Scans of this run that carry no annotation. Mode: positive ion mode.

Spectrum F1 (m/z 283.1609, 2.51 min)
1) 281.1336: 731
2) 281.0825: 378
3) 265.1426: 756
4) 263.1260: 378
5) 251.0916: 999
6) 248.2413: 403
7) 242.0834: 445
8) 227.0865: 487
9) 198.0647: 571
10) 180.9948: 437

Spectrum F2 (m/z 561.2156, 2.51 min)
1) 557.6621: 601
2) 383.1366: 581
3) 328.1364: 500
4) 314.1642: 520
5) 284.1952: 510
6) 279.0853: 560
7) 265.1651: 601
8) 224.1064: 560
9) 211.0710: 500
10) 199.1445: 999

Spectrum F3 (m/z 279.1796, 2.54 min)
1) 256.0113: 894
2) 239.0252: 789
3) 235.0513: 947
4) 184.1327: 999
5) 182.1103: 736
6) 159.9550: 736
7) 154.0655: 894
8) 133.1017: 877
9) 121.0228: 929
10) 115.0579: 964

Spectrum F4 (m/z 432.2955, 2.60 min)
1) 417.2529: 92
2) 416.2578: 213
3) 415.2529: 999
4) 371.2255: 44
5) 327.2054: 87
6) 303.0836: 40
7) 265.1648: 45
8) 221.1371: 53
9) 177.1122: 132
10) 133.0860: 149

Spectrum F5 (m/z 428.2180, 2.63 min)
1) 426.2791: 999
2) 425.5070: 697
3) 421.8980: 616
4) 378.6967: 666
5) 283.1524: 616
6) 263.0741: 565
7) 184.1002: 565
8) 127.0511: 626
9) 125.0957: 535
10) 111.0754: 545

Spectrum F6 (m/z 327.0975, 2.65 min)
1) 325.1186: 999
2) 309.1795: 567
3) 285.2770: 634
4) 281.1968: 538
5) 244.1288: 749
6) 203.0586: 615
7) 158.0881: 567
8) 139.0794: 586
9) 123.0409: 845
10) 105.0865: 557

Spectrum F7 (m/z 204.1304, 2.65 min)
1) 202.1855: 467
2) 186.1099: 323
3) 185.1278: 413
4) 181.0643: 293
5) 159.1178: 311
6) 158.1176: 999
7) 152.0809: 377
8) 144.1166: 287
9) 132.1047: 652
10) 119.0886: 311

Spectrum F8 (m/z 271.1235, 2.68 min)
1) 247.0251: 528
2) 235.0943: 366
3) 229.1182: 357
4) 229.0140: 999
5) 211.0680: 406
6) 200.0638: 349
7) 193.9938: 349
8) 157.0689: 512
9) 128.9694: 382
10) 127.0555: 439

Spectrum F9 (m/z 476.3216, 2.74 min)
1) 459.2771: 903
2) 397.1332: 504
3) 315.1628: 764
4) 298.1474: 530
5) 297.1520: 869
6) 280.1452: 791
7) 279.1394: 999
8) 212.0810: 565
9) 211.0732: 643
10) 182.8144: 660

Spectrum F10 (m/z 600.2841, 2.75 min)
1) 583.4817: 131
2) 494.8834: 123
3) 423.2193: 119
4) 321.1796: 136
5) 267.1241: 594
6) 251.1207: 246
7) 250.1224: 140
8) 249.1130: 999
9) 234.0879: 182
10) 107.0581: 151

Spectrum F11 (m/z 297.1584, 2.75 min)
1) 280.1598: 404
2) 279.1422: 999
3) 258.0847: 410
4) 251.1182: 370
5) 225.0882: 602
6) 170.0567: 370
7) 151.0494: 363
8) 145.8582: 376
9) 141.0695: 390
10) 128.0625: 370

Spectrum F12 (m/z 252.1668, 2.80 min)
1) 250.1101: 927
2) 237.2132: 678
3) 233.0812: 856
4) 225.9630: 749
5) 215.1350: 838
6) 208.1434: 892
7) 193.0524: 731
8) 142.0641: 963
9) 125.0957: 999
10) 113.0579: 820

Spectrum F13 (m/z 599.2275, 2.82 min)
1) 523.0536: 843
2) 495.2154: 890
3) 343.1125: 890
4) 290.0557: 859
5) 245.9887: 874
6) 206.0529: 937
7) 183.0137: 890
8) 170.0672: 843
9) 153.0593: 999
10) 126.0882: 905

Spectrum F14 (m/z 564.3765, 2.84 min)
1) 549.3231: 278
2) 548.3385: 273
3) 547.3317: 999
4) 280.1034: 268
5) 277.0475: 288
6) 265.1440: 249
7) 232.1071: 288
8) 177.1122: 483
9) 133.0852: 302
10) 129.1027: 258

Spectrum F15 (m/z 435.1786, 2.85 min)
1) 417.1566: 999
2) 367.1562: 279
3) 283.1458: 289
4) 233.0761: 852
5) 221.0748: 274
6) 205.0913: 385
7) 182.0485: 360
8) 153.0505: 320
9) 120.0767: 284
10) 108.0261: 309

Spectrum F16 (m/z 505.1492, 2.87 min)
1) 393.3194: 472
2) 345.0986: 463
3) 344.1048: 491
4) 337.0972: 554
5) 291.1209: 563
6) 267.1569: 554
7) 237.0087: 827
8) 181.0468: 999
9) 149.0821: 482
10) 123.0431: 581

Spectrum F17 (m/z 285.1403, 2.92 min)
1) 283.1502: 999
2) 283.1054: 386
3) 283.0786: 386
4) 265.1406: 341
5) 247.0727: 341
6) 241.1743: 348
7) 196.0753: 363
8) 193.0551: 386
9) 178.1332: 341
10) 123.0493: 371

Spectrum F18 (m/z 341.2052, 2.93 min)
1) 339.1817: 514
2) 325.1973: 368
3) 325.0968: 497
4) 321.1745: 329
5) 303.3794: 296
6) 293.1003: 296
7) 267.1581: 340
8) 267.1209: 480
9) 251.1182: 368
10) 181.0494: 999

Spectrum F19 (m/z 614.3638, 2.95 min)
1) 569.6623: 648
2) 470.1814: 702
3) 371.1479: 574
4) 291.0869: 702
5) 267.1571: 681
6) 229.9321: 542
7) 203.0614: 553
8) 187.8781: 617
9) 181.0444: 999
10) 127.1003: 574

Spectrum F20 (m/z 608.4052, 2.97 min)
1) 592.3572: 273
2) 591.3591: 999
3) 574.1072: 308
4) 527.2216: 283
5) 485.2920: 575
6) 335.0904: 288
7) 249.1071: 328
8) 217.0600: 273
9) 211.1257: 257
10) 133.0855: 293

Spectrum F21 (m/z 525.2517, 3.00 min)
1) 327.1593: 861
2) 295.1379: 325
3) 285.1334: 458
4) 268.1652: 280
5) 267.1576: 861
6) 203.1093: 385
7) 181.0509: 522
8) 177.0592: 289
9) 163.0769: 669
10) 137.0615: 999

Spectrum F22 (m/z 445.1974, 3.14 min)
1) 443.2543: 910
2) 438.1027: 963
3) 408.1224: 892
4) 272.1240: 892
5) 260.0903: 892
6) 251.1025: 910
7) 183.1402: 981
8) 174.1004: 928
9) 171.1146: 999
10) 123.0475: 945

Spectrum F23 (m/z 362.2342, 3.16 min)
1) 296.0378: 320
2) 265.1615: 358
3) 243.1514: 999
4) 221.1373: 657
5) 199.1229: 919
6) 177.1148: 988
7) 155.0988: 390
8) 151.1008: 342
9) 133.0856: 721
10) 102.0716: 326

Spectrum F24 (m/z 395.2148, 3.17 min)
1) 393.1967: 999
2) 393.1105: 364
3) 388.1895: 321
4) 379.1538: 321
5) 229.0067: 357
6) 222.0078: 335
7) 220.0196: 328
8) 202.1040: 328
9) 122.0539: 364
10) 121.0293: 321

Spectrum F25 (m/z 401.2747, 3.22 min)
1) 395.7283: 257
2) 395.2251: 999
3) 393.2429: 163
4) 392.7461: 106
5) 384.2318: 227
6) 358.0685: 103
7) 276.1734: 101
8) 233.0760: 96
9) 232.1266: 95
10) 210.1143: 95

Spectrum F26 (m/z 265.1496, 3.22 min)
1) 263.1265: 684
2) 258.0785: 515
3) 249.1481: 957
4) 249.0787: 515
5) 217.2417: 515
6) 209.1190: 999
7) 189.1239: 799
8) 173.1196: 505
9) 167.1084: 494
10) 96.9982: 536

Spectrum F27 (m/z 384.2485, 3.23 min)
1) 382.1860: 920
2) 362.1243: 802
3) 342.0770: 828
4) 250.1666: 776
5) 243.1468: 802
6) 221.1391: 749
7) 199.1305: 999
8) 199.0963: 841
9) 155.1069: 841
10) 141.0553: 749

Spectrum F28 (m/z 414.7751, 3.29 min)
1) 414.7711: 307
2) 406.7702: 338
3) 406.7439: 360
4) 406.2495: 861
5) 391.9787: 380
6) 384.2357: 539
7) 210.1170: 322
8) 188.0986: 423
9) 167.0693: 423
10) 133.0860: 999

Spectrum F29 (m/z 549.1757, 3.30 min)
1) 531.2236: 654
2) 505.1319: 630
3) 498.7783: 725
4) 497.0819: 618
5) 410.2604: 618
6) 346.0755: 678
7) 321.2336: 618
8) 199.1454: 999
9) 176.0518: 594
10) 153.0569: 713

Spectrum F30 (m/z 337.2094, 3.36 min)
1) 335.1849: 696
2) 319.2104: 999
3) 299.0797: 802
4) 293.9664: 681
5) 285.0409: 833
6) 277.1435: 863
7) 259.1540: 727
8) 236.0866: 772
9) 235.9582: 727
10) 145.0829: 863

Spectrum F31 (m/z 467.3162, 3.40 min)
1) 452.4518: 878
2) 417.0759: 878
3) 388.1148: 863
4) 359.1087: 878
5) 300.9302: 878
6) 276.1437: 818
7) 251.1655: 878
8) 225.1470: 999
9) 219.1054: 818
10) 109.0648: 908

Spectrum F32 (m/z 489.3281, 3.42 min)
1) 483.2796: 999
2) 481.8069: 258
3) 481.3005: 220
4) 480.7985: 423
5) 429.1845: 197
6) 391.7536: 197
7) 262.1386: 191
8) 253.0892: 302
9) 133.0843: 277
10) 121.1080: 229

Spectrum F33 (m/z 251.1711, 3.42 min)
1) 249.1492: 999
2) 249.1133: 546
3) 247.0758: 546
4) 235.1944: 559
5) 233.1114: 572
6) 232.0704: 852
7) 212.9773: 533
8) 175.1470: 586
9) 138.0812: 679
10) 119.0863: 693

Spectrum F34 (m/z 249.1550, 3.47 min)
1) 247.1369: 803
2) 239.0959: 963
3) 230.1585: 999
4) 225.0844: 946
5) 219.1055: 767
6) 210.0399: 821
7) 207.1398: 874
8) 204.0779: 874
9) 155.1046: 696
10) 125.9341: 785

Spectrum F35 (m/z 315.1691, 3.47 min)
1) 279.1371: 999
2) 229.1000: 147
3) 211.0718: 216
4) 185.0996: 173
5) 172.0635: 144
6) 161.0962: 144
7) 129.0688: 144
8) 118.9215: 179
9) 112.0255: 196
10) 105.0640: 153

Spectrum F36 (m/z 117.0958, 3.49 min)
1) 90.0650: 999
2) 90.0291: 950

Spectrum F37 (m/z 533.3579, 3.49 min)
1) 528.8041: 363
2) 528.3054: 322
3) 527.7292: 226
4) 527.3016: 999
5) 525.3229: 278
6) 524.8232: 611
7) 516.3181: 240
8) 369.1074: 307
9) 272.1978: 255
10) 185.9383: 259

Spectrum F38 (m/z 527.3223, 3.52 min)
1) 525.3362: 999
2) 469.4955: 937
3) 468.2674: 801
4) 410.2802: 666
5) 331.1024: 690
6) 326.1815: 949
7) 297.1860: 641
8) 283.1491: 654
9) 276.1646: 654
10) 221.1043: 666

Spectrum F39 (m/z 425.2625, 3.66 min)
1) 423.2289: 658
2) 410.2516: 604
3) 309.1951: 643
4) 243.1512: 952
5) 221.1384: 960
6) 188.1017: 534
7) 177.1137: 999
8) 155.0982: 813
9) 133.0842: 844
10) 113.0599: 728

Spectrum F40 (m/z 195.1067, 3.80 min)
1) 193.1201: 999
2) 179.1012: 943
3) 178.9894: 754
4) 150.0725: 339
5) 133.1037: 716
6) 131.0021: 603
7) 123.1180: 811
8) 110.0124: 829
9) 102.0867: 999
10) 98.9800: 943

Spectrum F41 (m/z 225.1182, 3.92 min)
1) 223.1689: 903
2) 223.1298: 865
3) 221.2728: 826
4) 212.1475: 980
5) 207.1425: 826
6) 194.0905: 884
7) 183.0996: 845
8) 140.9560: 692
9) 127.0777: 845
10) 127.0463: 999

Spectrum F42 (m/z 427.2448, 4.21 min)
1) 425.2531: 999
2) 425.2114: 544
3) 387.1353: 359
4) 271.1759: 382
5) 249.1385: 314
6) 237.7498: 342
7) 199.1273: 314
8) 155.1046: 387
9) 147.1203: 309
10) 115.9561: 314

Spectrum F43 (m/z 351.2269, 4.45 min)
1) 349.1940: 999
2) 343.1377: 641
3) 333.2173: 631
4) 277.1397: 694
5) 275.1258: 599
6) 273.0830: 494
7) 237.1608: 578
8) 234.1181: 505
9) 185.9027: 620
10) 123.0473: 505

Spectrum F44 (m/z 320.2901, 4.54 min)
1) 318.1725: 743
2) 304.1629: 692
3) 303.2646: 820
4) 302.2703: 999
5) 301.3062: 551
6) 256.1190: 679
7) 223.1980: 525
8) 219.0963: 576
9) 193.1913: 615
10) 123.0407: 705

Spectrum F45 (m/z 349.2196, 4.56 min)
1) 347.1814: 999
2) 332.2181: 467
3) 301.1888: 595
4) 291.1425: 446
5) 247.8269: 585
6) 232.1824: 457
7) 219.0314: 521
8) 193.0687: 478
9) 159.1228: 531
10) 135.0416: 489

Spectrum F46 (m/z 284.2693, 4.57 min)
1) 282.1830: 546
2) 282.1594: 525
3) 266.2438: 999
4) 245.0151: 587
5) 243.1217: 711
6) 217.0888: 515
7) 212.0721: 494
8) 200.0857: 433
9) 171.1324: 474
10) 135.1271: 731

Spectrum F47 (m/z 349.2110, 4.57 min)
1) 347.2272: 378
2) 347.1838: 999
3) 316.9453: 443
4) 305.2118: 524
5) 292.0785: 411
6) 227.2117: 387
7) 205.0195: 419
8) 195.1008: 403
9) 128.0666: 378
10) 110.9745: 378

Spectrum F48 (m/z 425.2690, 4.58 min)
1) 423.2719: 858
2) 423.2315: 999
3) 422.2773: 623
4) 353.1517: 576
5) 312.1311: 529
6) 257.1390: 623
7) 248.0116: 694
8) 212.9886: 553
9) 183.0751: 588
10) 146.0983: 599

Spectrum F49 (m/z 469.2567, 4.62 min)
1) 466.2502: 999
2) 446.0482: 729
3) 413.2641: 675
4) 375.1610: 716
5) 356.2778: 797
6) 322.1428: 716
7) 309.1183: 756
8) 269.1508: 743
9) 211.0704: 824
10) 187.1474: 675

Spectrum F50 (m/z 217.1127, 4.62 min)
1) 192.7922: 77
2) 156.0351: 999
3) 143.0880: 830
4) 134.9306: 231
5) 128.0666: 323
6) 123.9496: 446

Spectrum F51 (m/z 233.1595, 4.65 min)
1) 231.0951: 398
2) 221.0596: 389
3) 213.1457: 442
4) 213.0730: 451
5) 200.1269: 999
6) 193.1213: 362
7) 161.0946: 486
8) 144.9628: 398
9) 128.9827: 504
10) 115.0576: 495

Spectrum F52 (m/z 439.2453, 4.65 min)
1) 437.2421: 865
2) 416.9658: 775
3) 410.2755: 865
4) 404.1913: 879
5) 379.2036: 775
6) 354.0726: 999
7) 265.0787: 805
8) 253.1340: 731
9) 191.0416: 701
10) 139.0768: 731

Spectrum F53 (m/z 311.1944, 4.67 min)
1) 309.1638: 562
2) 295.2209: 662
3) 293.2089: 537
4) 257.1903: 537
5) 241.1461: 662
6) 233.1233: 562
7) 181.1068: 587
8) 180.0771: 999
9) 135.0832: 562
10) 125.0955: 612

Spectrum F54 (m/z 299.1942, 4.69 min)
1) 281.1364: 252
2) 257.2470: 272
3) 245.0995: 262
4) 241.0474: 247
5) 240.2312: 999
6) 240.1923: 287
7) 215.1085: 257
8) 151.1104: 277
9) 123.1224: 252
10) 90.9775: 267

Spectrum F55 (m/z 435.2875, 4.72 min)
1) 433.2682: 999
2) 433.2236: 680
3) 360.7588: 300
4) 340.0668: 325
5) 319.1891: 300
6) 280.1199: 306
7) 257.1140: 312
8) 243.1067: 337
9) 227.1353: 625
10) 139.0770: 282

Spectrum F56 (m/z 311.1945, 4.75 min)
1) 293.2173: 686
2) 272.0876: 835
3) 259.2068: 671
4) 249.1101: 746
5) 225.7983: 760
6) 209.1235: 850
7) 171.1093: 999
8) 162.0990: 656
9) 159.0728: 656
10) 135.1226: 999

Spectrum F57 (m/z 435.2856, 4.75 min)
1) 433.2589: 999
2) 424.2144: 581
3) 402.2574: 551
4) 399.2932: 561
5) 399.2574: 571
6) 394.9981: 551
7) 335.2286: 520
8) 326.1596: 520
9) 185.0869: 500
10) 134.9214: 500

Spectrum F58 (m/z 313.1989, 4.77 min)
1) 280.2506: 690
2) 263.0124: 788
3) 262.1095: 844
4) 261.1824: 690
5) 247.2071: 844
6) 221.0449: 999
7) 219.1730: 647
8) 197.0517: 675
9) 171.1222: 690
10) 95.0905: 690

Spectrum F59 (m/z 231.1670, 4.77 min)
1) 229.1359: 782
2) 224.0910: 637
3) 213.0412: 681
4) 203.1519: 652
5) 203.1122: 623
6) 183.1723: 666
7) 175.1522: 623
8) 156.0775: 999
9) 148.0970: 753
10) 139.1120: 753

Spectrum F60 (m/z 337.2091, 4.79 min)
1) 335.2256: 430
2) 335.1820: 999
3) 334.2929: 272
4) 322.1861: 272
5) 302.0982: 266
6) 301.1926: 285
7) 293.2093: 272
8) 151.0126: 303
9) 133.0648: 406
10) 105.0701: 272

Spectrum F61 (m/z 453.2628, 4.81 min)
1) 451.3792: 999
2) 433.2839: 684
3) 413.2680: 999
4) 408.2505: 766
5) 283.1387: 629
6) 240.0997: 725
7) 185.9407: 684
8) 173.1274: 684
9) 155.1069: 657
10) 102.0907: 835

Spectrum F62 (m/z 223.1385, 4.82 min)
1) 211.0676: 493
2) 203.1292: 906
3) 184.0082: 906
4) 178.0533: 653
5) 177.0827: 453
6) 177.0166: 599
7) 161.1451: 999
8) 141.9572: 693
9) 130.9975: 693
10) 105.0333: 573

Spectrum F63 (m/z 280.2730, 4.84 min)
1) 278.1990: 749
2) 263.2567: 657
3) 263.2286: 644
4) 261.1069: 684
5) 250.2536: 999
6) 236.1198: 763
7) 178.1516: 644
8) 141.1355: 644
9) 132.0770: 946
10) 111.0815: 644

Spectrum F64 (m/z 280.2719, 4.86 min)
1) 278.1878: 580
2) 262.2513: 999
3) 207.7759: 500
4) 201.0414: 594
5) 196.1114: 850
6) 184.1702: 607
7) 129.8430: 702
8) 123.0474: 823
9) 107.0869: 540
10) 103.0562: 607

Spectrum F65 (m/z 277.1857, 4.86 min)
1) 275.1656: 645
2) 257.2542: 999
3) 245.1183: 861
4) 235.1119: 676
5) 221.1218: 707
6) 220.1050: 983
7) 181.1203: 568
8) 181.0668: 876
9) 160.0557: 723
10) 142.0212: 661

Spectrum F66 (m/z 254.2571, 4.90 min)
1) 252.1756: 999
2) 239.1110: 948
3) 237.2252: 694
4) 236.2423: 626
5) 211.2701: 576
6) 206.9477: 525
7) 192.9914: 525
8) 184.0325: 897
9) 133.9638: 576
10) 112.8695: 813

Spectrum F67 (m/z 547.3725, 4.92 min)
1) 545.2747: 796
2) 528.3779: 716
3) 513.1494: 999
4) 474.2677: 729
5) 401.6708: 823
6) 289.1477: 769
7) 248.1091: 796
8) 222.0669: 716
9) 186.9489: 742
10) 136.1169: 810

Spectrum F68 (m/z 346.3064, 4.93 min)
1) 329.2253: 255
2) 327.1882: 255
3) 291.6980: 318
4) 244.0911: 267
5) 240.9084: 335
6) 227.2036: 999
7) 220.0931: 250
8) 180.1120: 306
9) 134.0997: 250
10) 119.0863: 409

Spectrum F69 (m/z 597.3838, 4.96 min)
1) 595.3438: 999
2) 595.2922: 465
3) 594.3230: 671
4) 529.7235: 503
5) 493.2325: 450
6) 444.4442: 534
7) 388.2478: 481
8) 350.2038: 427
9) 279.1578: 488
10) 273.1061: 465

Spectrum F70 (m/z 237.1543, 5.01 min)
1) 235.2104: 999
2) 235.0874: 661
3) 217.1099: 677
4) 211.1659: 677
5) 184.0945: 644
6) 163.9080: 644
7) 143.0119: 612
8) 133.0968: 628
9) 102.9491: 644
10) 101.9922: 838

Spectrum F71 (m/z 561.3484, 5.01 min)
1) 561.3406: 706
2) 559.3368: 999
3) 544.3120: 684
4) 543.3140: 923
5) 401.2235: 782
6) 373.2194: 706
7) 341.7051: 619
8) 304.2841: 684
9) 219.1434: 662
10) 106.8625: 739

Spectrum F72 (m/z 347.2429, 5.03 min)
1) 339.1679: 569
2) 330.3889: 604
3) 330.3004: 825
4) 304.2220: 593
5) 287.1679: 593
6) 286.2379: 627
7) 249.1319: 581
8) 221.1395: 604
9) 185.1166: 999
10) 113.0979: 604

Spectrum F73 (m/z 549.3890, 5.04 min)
1) 547.3593: 999
2) 547.3009: 276
3) 547.2612: 283
4) 544.7235: 200
5) 529.2960: 311
6) 489.3155: 229
7) 487.3409: 215
8) 386.2192: 236
9) 197.9830: 204
10) 145.1019: 218

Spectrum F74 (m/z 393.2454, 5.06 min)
1) 377.2104: 724
2) 339.1165: 738
3) 331.0693: 695
4) 319.2384: 767
5) 300.1364: 753
6) 279.1577: 898
7) 279.0314: 898
8) 249.1288: 999
9) 149.0211: 738
10) 95.0616: 738

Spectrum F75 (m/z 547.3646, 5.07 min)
1) 547.3611: 999
2) 513.1596: 429
3) 389.2600: 435
4) 369.2303: 717
5) 359.2519: 442
6) 313.2219: 371
7) 288.1096: 378
8) 232.9624: 340
9) 199.1074: 378
10) 124.8286: 340

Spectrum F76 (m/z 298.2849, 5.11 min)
1) 281.2658: 258
2) 280.2625: 999
3) 262.1351: 211
4) 251.2363: 168
5) 250.2589: 201
6) 213.0933: 205
7) 180.1760: 161
8) 161.0996: 171
9) 149.1328: 168
10) 145.0443: 198

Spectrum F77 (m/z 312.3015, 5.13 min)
1) 310.1327: 828
2) 292.2113: 609
3) 291.1713: 706
4) 283.1720: 633
5) 280.1128: 999
6) 257.1934: 670
7) 256.2209: 670
8) 131.0886: 560
9) 131.0020: 560
10) 120.0961: 670

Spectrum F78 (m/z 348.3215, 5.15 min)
1) 346.2043: 469
2) 330.3528: 452
3) 330.3012: 999
4) 329.2019: 426
5) 289.1645: 513
6) 250.1759: 521
7) 231.7490: 469
8) 219.1494: 426
9) 211.8779: 417
10) 145.1019: 478

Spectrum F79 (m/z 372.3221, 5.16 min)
1) 370.2317: 796
2) 352.1430: 843
3) 329.2433: 734
4) 313.2089: 999
5) 296.1196: 827
6) 273.1390: 796
7) 233.1873: 812
8) 217.1213: 734
9) 135.0809: 812
10) 121.1014: 812

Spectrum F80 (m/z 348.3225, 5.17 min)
1) 331.3228: 416
2) 331.1862: 431
3) 330.2990: 999
4) 318.1548: 401
5) 312.2888: 530
6) 290.9540: 333
7) 277.2723: 447
8) 224.1177: 386
9) 194.0350: 348
10) 135.1133: 379

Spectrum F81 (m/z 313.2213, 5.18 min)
1) 311.2213: 736
2) 311.1898: 791
3) 271.0249: 749
4) 269.8533: 777
5) 259.2081: 999
6) 239.1078: 708
7) 221.0448: 708
8) 216.0844: 721
9) 208.0972: 721
10) 161.0996: 833

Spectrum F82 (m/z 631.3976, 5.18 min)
1) 584.2167: 666
2) 578.4539: 586
3) 494.2893: 632
4) 399.2373: 643
5) 295.0657: 574
6) 291.1883: 586
7) 277.0569: 620
8) 227.1249: 999
9) 165.0846: 700
10) 130.0789: 609

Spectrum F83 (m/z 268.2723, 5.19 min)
1) 251.2599: 765
2) 250.2525: 812
3) 250.1035: 827
4) 239.2586: 999
5) 227.1009: 890
6) 206.9877: 734
7) 200.1028: 718
8) 151.1813: 718
9) 147.0670: 796
10) 138.1372: 734

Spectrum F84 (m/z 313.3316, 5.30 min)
1) 311.1862: 657
2) 295.1379: 999
3) 280.1665: 642
4) 273.7350: 742
5) 269.2641: 742
6) 267.1503: 771
7) 253.0014: 728
8) 161.1352: 628
9) 147.1203: 742
10) 147.0455: 628

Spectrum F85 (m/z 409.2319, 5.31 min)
1) 407.2446: 999
2) 407.2076: 580
3) 389.2330: 466
4) 348.9353: 485
5) 273.1195: 514
6) 223.1091: 485
7) 172.8553: 466
8) 169.0874: 714
9) 156.0851: 475
10) 110.0667: 485

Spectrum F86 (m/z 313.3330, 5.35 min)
1) 311.2151: 553
2) 305.1533: 542
3) 295.2288: 584
4) 279.2288: 999
5) 278.2179: 872
6) 268.2678: 925
7) 238.1244: 564
8) 154.1271: 574
9) 125.0979: 532
10) 121.1059: 564

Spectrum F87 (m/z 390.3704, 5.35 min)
1) 388.2579: 999
2) 373.3095: 819
3) 373.2403: 628
4) 371.2130: 602
5) 355.2834: 819
6) 355.1974: 640
7) 346.2454: 628
8) 334.1584: 563
9) 285.2962: 755
10) 284.3021: 640

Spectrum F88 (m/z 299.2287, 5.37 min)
1) 285.1987: 322
2) 283.2795: 367
3) 282.2169: 485
4) 281.2108: 999
5) 265.2053: 305
6) 256.2690: 299
7) 176.0225: 293
8) 171.0312: 327
9) 163.0786: 293
10) 102.9774: 265

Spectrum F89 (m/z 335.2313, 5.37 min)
1) 333.2567: 914
2) 319.2351: 711
3) 318.0628: 779
4) 315.1945: 999
5) 314.1566: 796
6) 311.1514: 762
7) 307.1624: 830
8) 291.1953: 610
9) 211.1545: 660
10) 151.1129: 880

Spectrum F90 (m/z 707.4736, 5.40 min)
1) 705.4536: 481
2) 705.4048: 450
3) 702.4128: 438
4) 687.4456: 475
5) 687.4039: 487
6) 674.4421: 419
7) 402.2053: 401
8) 367.2471: 345
9) 366.2928: 999
10) 153.0885: 450

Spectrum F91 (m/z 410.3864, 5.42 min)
1) 408.8738: 666
2) 393.3442: 999
3) 393.0937: 489
4) 376.3103: 697
5) 374.2285: 614
6) 374.2016: 697
7) 291.1509: 489
8) 268.9419: 531
9) 209.0517: 541
10) 107.0875: 666

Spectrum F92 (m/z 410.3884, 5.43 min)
1) 408.2899: 828
2) 395.3343: 843
3) 368.6978: 921
4) 297.0965: 812
5) 278.2608: 906
6) 237.1517: 937
7) 223.1625: 843
8) 171.1144: 781
9) 151.0452: 952
10) 137.0541: 999

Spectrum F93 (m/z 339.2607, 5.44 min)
1) 337.2354: 742
2) 337.1876: 782
3) 337.1004: 999
4) 279.1578: 587
5) 238.0812: 690
6) 159.1204: 567
7) 158.0453: 515
8) 121.9922: 546
9) 119.0885: 618
10) 113.0345: 536

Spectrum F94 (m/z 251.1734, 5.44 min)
1) 249.1469: 999
2) 249.1006: 405
3) 235.1699: 443
4) 235.1028: 462
5) 225.2126: 462
6) 193.9824: 405
7) 186.0764: 490
8) 171.0988: 396
9) 149.0940: 405
10) 138.0227: 481

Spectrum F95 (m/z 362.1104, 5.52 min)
1) 360.3466: 520
2) 344.1930: 520
3) 343.2476: 790
4) 340.6834: 560
5) 314.1459: 520
6) 303.0535: 520
7) 280.2829: 520
8) 266.1394: 540
9) 229.0821: 999
10) 184.1243: 570

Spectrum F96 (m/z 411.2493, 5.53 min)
1) 409.2251: 999
2) 380.6971: 824
3) 357.2816: 824
4) 287.0499: 777
5) 267.1207: 872
6) 248.1278: 824
7) 221.1987: 872
8) 147.1322: 840
9) 133.0784: 793
10) 119.0950: 840

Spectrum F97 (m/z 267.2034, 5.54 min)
1) 265.1782: 999
2) 265.1356: 625
3) 250.0783: 587
4) 240.1500: 762
5) 194.1320: 537
6) 183.9838: 625
7) 170.0591: 524
8) 141.1261: 562
9) 98.9819: 524
10) 91.0534: 649

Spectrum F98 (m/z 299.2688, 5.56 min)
1) 297.2096: 294
2) 290.2417: 307
3) 284.2986: 379
4) 282.2815: 999
5) 265.2506: 320
6) 252.2641: 555
7) 186.9162: 333
8) 182.1153: 346
9) 169.1598: 346
10) 131.0795: 307

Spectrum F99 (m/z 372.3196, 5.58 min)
1) 333.7000: 292
2) 311.1378: 203
3) 293.6762: 233
4) 291.1817: 267
5) 271.1562: 271
6) 268.2656: 356
7) 255.2293: 999
8) 245.1869: 216
9) 124.9977: 271
10) 105.0374: 216

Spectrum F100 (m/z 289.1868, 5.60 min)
1) 287.3132: 604
2) 287.1715: 442
3) 273.2144: 999
4) 251.1434: 511
5) 247.1665: 476
6) 247.1352: 546
7) 218.2019: 476
8) 217.0862: 616
9) 144.1054: 592
10) 143.0215: 709

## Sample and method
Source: Homo sapiens
Instrument: maXis
Method: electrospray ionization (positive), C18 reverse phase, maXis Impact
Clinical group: healthy
Extract: ethanol-water (1:1)
Material: skin swab
Project: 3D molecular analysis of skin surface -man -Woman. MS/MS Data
